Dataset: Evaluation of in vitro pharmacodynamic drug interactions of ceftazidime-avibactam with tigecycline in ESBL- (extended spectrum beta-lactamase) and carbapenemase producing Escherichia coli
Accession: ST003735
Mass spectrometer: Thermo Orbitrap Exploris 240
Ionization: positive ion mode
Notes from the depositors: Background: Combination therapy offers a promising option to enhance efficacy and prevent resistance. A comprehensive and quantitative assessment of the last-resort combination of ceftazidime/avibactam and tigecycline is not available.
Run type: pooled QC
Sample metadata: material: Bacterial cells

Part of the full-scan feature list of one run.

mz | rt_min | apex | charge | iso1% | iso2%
86.096 | 18.71 | 4.1e6 | - | - | -
74.060 | 18.71 | 5.7e5 | - | - | -
132.065 | 18.73 | 1.2e6 | - | - | -
86.096 | 18.74 | 3.8e6 | - | - | -
72.081 | 18.74 | 2.0e6 | - | - | -
76.039 | 18.76 | 5.6e5 | - | - | -
150.058 | 18.78 | 2.6e6 | - | - | -
120.065 | 18.78 | 1.8e6 | - | - | -
106.050 | 18.78 | 5.2e5 | - | - | -
86.096 | 18.79 | 3.9e6 | - | - | -
70.065 | 18.82 | 3.1e6 | - | - | -
72.081 | 18.84 | 2.2e6 | - | - | -
130.086 | 18.84 | 7.7e5 | - | - | -
120.065 | 18.85 | 1.7e6 | - | - | -
76.039 | 18.85 | 5.9e5 | - | - | -
104.070 | 18.88 | 1.3e6 | - | - | -
132.065 | 18.90 | 1.3e6 | - | - | -
106.050 | 18.90 | 5.5e5 | 1 | 6 | -
132.102 | 18.91 | 6.6e6 | - | - | -
150.058 | 18.91 | 2.6e6 | - | - | -
90.055 | 18.93 | 2.2e6 | - | - | -
117.074 | 18.96 | 1.1e6 | - | - | -
72.081 | 19.05 | 2.1e6 | - | - | -
147.113 | 19.07 | 9.6e5 | - | - | -
123.084 | 19.07 | 6.1e5 | - | - | -
132.065 | 19.08 | 1.3e6 | - | - | -
106.050 | 19.08 | 5.3e5 | - | - | -
86.096 | 19.11 | 3.8e6 | - | - | -
118.086 | 19.11 | 2.7e6 | - | - | -
104.070 | 19.15 | 1.3e6 | - | - | -
132.102 | 19.18 | 6.3e6 | - | - | -
150.058 | 19.18 | 2.5e6 | - | - | -
76.039 | 19.19 | 5.4e5 | - | - | -
106.050 | 19.24 | 5.2e5 | - | - | -
132.102 | 19.25 | 6.3e6 | - | - | -
90.055 | 19.28 | 2.2e6 | - | - | -
132.065 | 19.28 | 1.5e6 | - | - | -
130.050 | 19.30 | 7.3e5 | - | - | -
60.044 | 19.38 | 6.5e5 | - | - | -
130.050 | 19.41 | 7.0e5 | - | - | -
